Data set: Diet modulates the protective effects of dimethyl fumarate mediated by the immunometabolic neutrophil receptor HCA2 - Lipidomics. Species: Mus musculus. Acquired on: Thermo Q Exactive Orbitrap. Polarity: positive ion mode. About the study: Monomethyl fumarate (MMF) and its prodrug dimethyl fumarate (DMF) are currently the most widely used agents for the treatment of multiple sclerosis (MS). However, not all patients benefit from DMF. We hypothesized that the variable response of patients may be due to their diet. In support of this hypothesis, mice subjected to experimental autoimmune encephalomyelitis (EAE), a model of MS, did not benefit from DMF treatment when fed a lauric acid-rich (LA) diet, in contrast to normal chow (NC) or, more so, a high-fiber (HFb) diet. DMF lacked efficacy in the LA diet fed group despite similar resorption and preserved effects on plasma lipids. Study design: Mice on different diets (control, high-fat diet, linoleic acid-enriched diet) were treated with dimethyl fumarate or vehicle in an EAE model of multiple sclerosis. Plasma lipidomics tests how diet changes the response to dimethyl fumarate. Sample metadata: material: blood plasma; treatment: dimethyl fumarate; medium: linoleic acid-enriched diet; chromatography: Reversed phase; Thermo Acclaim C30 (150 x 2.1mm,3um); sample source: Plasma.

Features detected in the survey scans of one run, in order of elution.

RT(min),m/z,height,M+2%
13.71,810.637,4.8e5,-
13.75,826.631,7.2e6,-
13.75,848.613,1.3e6,-
13.75,868.620,5.8e5,-
13.75,639.572,5.1e5,-
13.75,921.665,4.0e5,-
13.75,916.602,3.4e5,-
13.75,1093.603,2.0e5,-
13.75,730.612,1.9e5,-
13.79,831.695,5.3e6,15
13.79,846.636,3.3e6,-
13.79,889.640,1.9e6,14
13.79,853.679,1.7e6,16
13.79,957.627,7.1e5,-
13.79,764.641,5.6e5,-
13.79,666.580,5.2e5,-
13.79,782.654,4.8e5,-
13.79,1635.275,4.5e5,-
13.79,1025.616,4.0e5,-
13.79,855.624,3.9e5,-
13.79,799.748,3.3e5,-
13.79,860.578,2.8e5,-
13.79,602.588,2.4e5,-
13.79,1609.259,1.9e5,-
13.84,1492.888,9.7e6,38
13.84,1487.933,7.8e6,39
13.84,1514.869,1.7e6,40
13.84,768.930,1.4e6,-
13.84,1452.896,5.8e5,47
13.84,756.589,4.6e5,-
13.84,1504.879,4.6e5,-
13.84,1168.261,3.9e5,-
13.84,1505.382,2.9e5,-
13.84,1162.732,2.6e5,-
13.84,1175.741,2.5e5,-
13.84,429.373,2.3e5,-
13.84,1650.843,2.0e5,-
13.84,1648.985,2.0e5,-
13.84,1517.878,2.0e5,-
13.89,682.635,2.4e6,12
13.89,844.688,2.2e6,-
13.89,1582.859,6.3e5,40
13.89,964.730,6.2e5,-
13.89,664.624,5.7e5,-
13.89,1515.371,4.8e5,-
13.89,986.717,4.3e5,-
13.89,634.575,3.6e5,-
13.89,1680.293,2.6e5,-
13.89,960.705,2.6e5,-
13.89,612.593,2.3e5,-
13.89,640.625,2.1e5,-
13.89,1202.757,1.8e5,-
13.95,641.512,1.8e6,14
13.95,636.557,3.0e5,-
13.95,1197.799,2.9e5,-
13.99,776.618,2.4e6,13
13.99,1010.722,5.9e5,-
13.99,1455.138,4.1e5,64
13.99,1481.150,3.9e5,-
13.99,1467.195,2.7e5,-
13.99,602.548,2.2e5,-
14.03,662.573,3.8e6,11
14.03,874.669,2.4e6,17
14.03,780.592,2.3e6,-
14.03,829.680,2.2e6,-
14.03,805.681,1.7e6,15
14.03,627.536,1.6e6,-
14.03,683.502,1.1e6,14
14.03,645.546,1.0e6,11
14.03,830.607,9.4e5,-
14.03,1312.068,7.9e5,40
14.03,693.544,7.3e5,-
14.03,591.572,5.3e5,-
14.03,802.573,5.1e5,-
14.03,827.664,5.0e5,-
14.03,896.651,4.8e5,17
14.03,339.289,4.0e5,-
14.03,824.556,3.3e5,-
14.03,1502.935,3.1e5,-
14.03,1519.961,2.8e5,-
14.03,533.457,2.4e5,-
14.03,1524.915,2.2e5,-
14.03,688.588,2.0e5,-
14.03,914.624,1.8e5,-
14.08,824.653,6.1e6,10
14.08,776.562,4.8e5,-
14.08,638.609,4.3e5,-
14.08,798.542,3.8e5,-
14.08,768.591,3.1e5,-
14.08,1267.826,2.8e5,-
14.12,754.576,2.1e6,-
14.12,656.620,1.4e6,9
14.12,818.673,9.7e5,-
14.12,809.681,2.2e5,-
14.12,1469.153,1.9e5,73
14.12,888.607,1.8e5,-
14.16,773.655,1.2e7,12
14.16,798.638,6.0e6,9
14.16,795.637,3.1e6,12
14.16,835.666,1.2e6,-
